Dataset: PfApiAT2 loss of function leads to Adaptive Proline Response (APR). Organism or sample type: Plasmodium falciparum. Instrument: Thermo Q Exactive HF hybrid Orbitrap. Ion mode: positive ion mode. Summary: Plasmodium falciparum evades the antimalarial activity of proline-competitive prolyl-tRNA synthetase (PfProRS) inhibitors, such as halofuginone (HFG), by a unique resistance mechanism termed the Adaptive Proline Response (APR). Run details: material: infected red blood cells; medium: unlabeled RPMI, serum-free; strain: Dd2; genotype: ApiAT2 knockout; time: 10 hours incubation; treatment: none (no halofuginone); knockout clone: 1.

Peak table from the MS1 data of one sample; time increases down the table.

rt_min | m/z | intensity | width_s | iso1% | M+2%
2.03 | 277.200 | 3.0e5 | 2 | - | -
2.03 | 171.138 | 2.9e5 | 3 | - | -
2.03 | 600.353 | 9.7e5 | 2 | 37 | -
2.03 | 464.430 | 3.6e5 | 2 | - | -
2.03 | 605.308 | 3.1e5 | 2 | - | -
2.04 | 627.244 | 7.3e5 | 5 | 43 | -
2.04 | 414.320 | 4.8e5 | 2 | - | -
2.04 | 403.149 | 4.3e5 | 2 | - | -
2.04 | 307.247 | 1.2e6 | 3 | - | -
2.04 | 400.305 | 1.1e6 | 2 | 20 | -
2.04 | 366.299 | 1.0e6 | 3 | 23 | -
2.04 | 178.086 | 7.3e5 | 3 | - | -
2.04 | 169.086 | 7.2e5 | 5 | - | -
2.04 | 376.305 | 4.5e5 | 1 | - | -
2.04 | 165.091 | 4.4e5 | 7 | - | -
2.04 | 324.274 | 3.8e5 | 2 | - | -
2.04 | 149.096 | 3.6e5 | 6 | - | -
2.04 | 223.169 | 3.5e5 | 4 | - | -
2.04 | 207.138 | 2.8e5 | 6 | - | -
2.04 | 394.316 | 2.7e5 | 1 | - | -
2.05 | 123.081 | 1.6e6 | 6 | - | -
2.05 | 166.086 | 1.1e6 | 2 | - | -
2.05 | 291.252 | 9.7e5 | 2 | 16 | -
2.05 | 394.352 | 9.3e5 | 2 | 23 | -
2.05 | 277.237 | 7.2e5 | 2 | - | -
2.05 | 408.368 | 5.8e5 | 2 | - | -
2.05 | 348.289 | 5.7e5 | 3 | - | -
2.05 | 308.279 | 5.5e5 | 2 | - | -
2.05 | 673.285 | 5.3e5 | 6 | 48 | -
2.05 | 319.298 | 5.2e5 | 4 | - | -
2.05 | 382.315 | 5.1e5 | 2 | - | -
2.05 | 233.174 | 5.0e5 | 2 | - | -
2.05 | 703.296 | 4.5e5 | 5 | - | -
2.05 | 235.169 | 4.4e5 | 6 | - | -
2.05 | 217.158 | 4.0e5 | 6 | - | -
2.05 | 127.075 | 3.8e5 | 6 | - | -
2.05 | 223.133 | 3.5e5 | 4 | - | -
2.05 | 180.102 | 3.1e5 | 5 | - | -
2.05 | 351.308 | 2.7e5 | 4 | - | -
2.05 | 294.263 | 2.6e5 | 2 | - | -
2.05 | 631.275 | 2.1e6 | 3 | 35 | -
2.05 | 183.101 | 1.1e6 | 6 | - | -
2.05 | 291.216 | 1.0e6 | 2 | - | -
2.05 | 250.177 | 9.7e5 | 2 | - | -
2.05 | 267.159 | 8.9e5 | 4 | - | -
2.05 | 347.159 | 8.7e5 | 3 | - | -
2.05 | 368.315 | 7.6e5 | 4 | 29 | -
2.05 | 200.201 | 7.0e5 | 2 | - | -
2.05 | 371.123 | 6.6e5 | 2 | - | -
2.05 | 324.289 | 6.5e5 | 3 | - | -
2.05 | 141.091 | 6.1e5 | 5 | - | -
2.05 | 137.096 | 5.4e5 | 6 | - | -
2.05 | 253.179 | 5.3e5 | 7 | - | -
2.05 | 97.065 | 5.3e5 | 7 | - | -
2.05 | 494.192 | 5.1e5 | 6 | - | -
2.05 | 377.325 | 5.0e5 | 3 | - | -
2.05 | 599.249 | 5.0e5 | 4 | - | -
2.05 | 279.180 | 4.9e5 | 2 | - | -
2.05 | 354.248 | 4.9e5 | 2 | - | -
2.05 | 298.273 | 4.8e5 | 2 | - | -
2.05 | 195.138 | 4.3e5 | 5 | - | -
2.05 | 225.148 | 4.3e5 | 6 | - | -
2.05 | 135.117 | 4.0e5 | 3 | - | -
2.05 | 440.357 | 3.9e5 | 2 | - | -
2.05 | 181.122 | 3.8e5 | 6 | - | -
2.05 | 109.065 | 3.7e5 | 7 | - | -
2.05 | 351.216 | 3.6e5 | 3 | - | -
2.05 | 85.065 | 3.5e5 | 3 | - | -
2.05 | 480.176 | 3.3e5 | 3 | - | -
2.05 | 235.154 | 3.3e5 | 2 | - | -
2.05 | 659.269 | 3.2e5 | 3 | - | -
2.05 | 165.127 | 3.0e5 | 6 | - | -
2.05 | 105.070 | 2.9e5 | 3 | - | -
2.05 | 171.101 | 2.8e5 | 6 | - | -
2.05 | 99.080 | 2.7e5 | 3 | - | -
2.05 | 157.122 | 2.6e5 | 3 | - | -
2.05 | 241.143 | 2.6e5 | 4 | - | -
2.05 | 273.253 | 2.5e5 | 2 | - | -
2.05 | 405.128 | 2.5e5 | 3 | - | -
2.06 | 345.144 | 1.1e6 | 5 | - | -
2.06 | 293.195 | 1.0e6 | 2 | - | -
2.06 | 95.086 | 9.9e5 | 2 | - | -
2.06 | 380.336 | 9.8e5 | 2 | - | -
2.06 | 370.331 | 9.1e5 | 3 | 28 | -
2.06 | 229.180 | 7.2e5 | 2 | - | -
2.06 | 154.086 | 7.0e5 | 3 | - | -
2.06 | 363.310 | 6.7e5 | 2 | - | -
2.06 | 528.234 | 6.6e5 | 2 | 41 | -
2.06 | 482.228 | 5.5e5 | 2 | - | -
2.06 | 496.208 | 5.4e5 | 2 | 29 | -
2.06 | 645.291 | 4.9e5 | 2 | - | -
2.06 | 340.247 | 4.6e5 | 3 | - | -
2.06 | 232.190 | 3.8e5 | 3 | - | -
2.06 | 149.132 | 3.6e5 | 3 | - | -
2.06 | 239.200 | 3.4e5 | 3 | - | -
2.06 | 581.238 | 3.4e5 | 2 | - | -
2.06 | 407.181 | 3.3e5 | 2 | - | -
2.06 | 237.148 | 3.3e5 | 7 | - | -
2.06 | 97.101 | 3.1e5 | 2 | - | -
2.06 | 558.244 | 3.1e5 | 2 | - | -
2.06 | 526.218 | 3.0e5 | 3 | - | -
2.06 | 450.202 | 2.9e5 | 2 | - | -
2.06 | 540.234 | 2.9e5 | 1 | - | -
2.06 | 373.138 | 2.8e5 | 2 | - | -
2.06 | 240.086 | 2.7e5 | 3 | - | -
2.06 | 512.202 | 2.7e5 | 2 | - | -
2.06 | 283.144 | 2.6e5 | 2 | - | -
2.06 | 198.076 | 1.4e6 | 3 | - | -
2.06 | 361.139 | 1.3e6 | 3 | 23 | -
2.06 | 350.305 | 1.2e6 | 3 | - | -
2.06 | 268.227 | 1.2e6 | 2 | - | -
2.06 | 391.149 | 1.0e6 | 2 | 22 | -
2.06 | 377.045 | 9.6e5 | 1 | - | -
2.06 | 613.265 | 8.2e5 | 2 | 37 | -
2.06 | 198.052 | 6.9e5 | 2 | - | -
2.06 | 296.258 | 6.8e5 | 3 | - | -
2.06 | 101.060 | 6.6e5 | 3 | - | -
2.06 | 242.175 | 6.2e5 | 3 | - | -
2.06 | 313.118 | 5.9e5 | 3 | - | -
2.06 | 331.128 | 5.6e5 | 2 | - | -
2.06 | 502.374 | 5.6e5 | 2 | - | -
2.06 | 294.242 | 5.5e5 | 2 | - | -
2.06 | 283.117 | 5.1e5 | 3 | - | -
2.06 | 335.221 | 4.9e5 | 2 | - | -
2.06 | 245.138 | 4.7e5 | 3 | - | -
2.06 | 125.096 | 4.6e5 | 7 | - | -
2.06 | 458.347 | 4.6e5 | 2 | - | -
2.06 | 139.075 | 4.4e5 | 7 | - | -
2.06 | 359.123 | 4.2e5 | 2 | - | -
2.06 | 317.113 | 4.1e5 | 3 | - | -
2.06 | 258.097 | 4.0e5 | 2 | - | -
2.06 | 734.389 | 3.7e5 | 3 | 41 | -
2.06 | 377.134 | 3.6e5 | 2 | - | -
2.06 | 230.175 | 3.5e5 | 3 | - | -
2.06 | 419.351 | 3.5e5 | 3 | - | -
2.06 | 179.106 | 3.2e5 | 7 | - | -
2.06 | 389.133 | 3.2e5 | 5 | - | -
2.06 | 407.144 | 3.1e5 | 2 | - | -
2.06 | 333.205 | 3.0e5 | 2 | - | -
2.06 | 183.138 | 2.9e5 | 3 | - | -
2.06 | 389.170 | 2.9e5 | 2 | - | -
2.06 | 363.154 | 2.8e5 | 3 | - | -
2.06 | 165.164 | 2.7e5 | 2 | - | -
2.06 | 265.143 | 2.5e5 | 7 | - | -
2.07 | 333.144 | 2.3e6 | 2 | 24 | -
2.07 | 197.153 | 2.2e6 | 2 | 14 | -
2.07 | 181.026 | 2.2e6 | 2 | - | -
2.07 | 326.305 | 2.1e6 | 3 | 22 | -
2.07 | 306.242 | 2.1e6 | 2 | - | -
2.07 | 254.211 | 1.8e6 | 2 | 15 | -
2.07 | 179.143 | 1.8e6 | 2 | 13 | -
2.07 | 163.133 | 1.6e6 | 93 | 13 | -
2.07 | 109.101 | 1.5e6 | 3 | - | -
2.07 | 209.117 | 1.5e6 | 3 | 15 | -
2.07 | 424.362 | 1.4e6 | 2 | 21 | -
2.07 | 147.931 | 1.4e6 | 2 | - | -
2.07 | 149.931 | 1.4e6 | 2 | - | -
2.07 | 212.092 | 1.3e6 | 4 | - | -
2.07 | 488.358 | 1.2e6 | 2 | 31 | -
2.07 | 438.378 | 1.2e6 | 2 | 24 | -
2.07 | 468.389 | 1.1e6 | 2 | 28 | -
2.07 | 532.384 | 9.8e5 | 2 | 33 | -
2.07 | 377.170 | 9.8e5 | 2 | 25 | -
2.07 | 312.253 | 9.3e5 | 2 | - | -
2.07 | 353.047 | 9.1e5 | 2 | 23 | -
2.07 | 184.133 | 9.0e5 | 2 | - | -
2.07 | 167.106 | 7.8e5 | 8 | - | -
2.07 | 372.346 | 7.7e5 | 2 | 23 | -
2.07 | 452.394 | 7.7e5 | 2 | 29 | -
2.07 | 526.431 | 7.6e5 | 2 | 37 | -
2.07 | 198.149 | 7.6e5 | 2 | - | -
2.07 | 190.957 | 7.5e5 | 2 | - | -
2.07 | 496.421 | 7.4e5 | 2 | 31 | -
2.07 | 133.101 | 6.9e5 | 2 | - | -
2.07 | 188.957 | 6.7e5 | 2 | - | -
2.07 | 752.398 | 6.6e5 | 2 | 43 | -
2.07 | 153.091 | 6.2e5 | 7 | - | -
2.07 | 540.446 | 6.1e5 | 2 | - | -
2.07 | 183.078 | 6.1e5 | 2 | - | -
2.07 | 186.149 | 5.8e5 | 3 | - | -
2.07 | 215.164 | 5.5e5 | 2 | - | -
2.07 | 151.148 | 5.4e5 | 2 | - | -
2.07 | 678.362 | 5.2e5 | 2 | 40 | -
2.07 | 147.117 | 5.0e5 | 2 | - | -
2.07 | 576.410 | 4.8e5 | 2 | - | -
2.07 | 272.221 | 4.8e5 | 2 | - | -
2.07 | 135.080 | 4.7e5 | 2 | - | -
2.07 | 258.206 | 4.6e5 | 2 | - | -
2.07 | 129.091 | 4.1e5 | 2 | - | -
2.07 | 368.263 | 4.0e5 | 2 | - | -
2.07 | 233.153 | 3.9e5 | 4 | - | -
2.07 | 249.148 | 3.9e5 | 3 | - | -
2.07 | 139.111 | 3.7e5 | 8 | - | -
2.07 | 424.232 | 3.6e5 | 2 | - | -
2.07 | 394.221 | 3.5e5 | 2 | - | -
2.07 | 602.522 | 3.3e5 | 2 | - | -
2.07 | 794.408 | 3.2e5 | 2 | - | -
2.07 | 153.054 | 3.1e5 | 3 | - | -
2.07 | 575.503 | 3.0e5 | 3 | - | -
2.07 | 283.107 | 2.9e5 | 2 | - | -
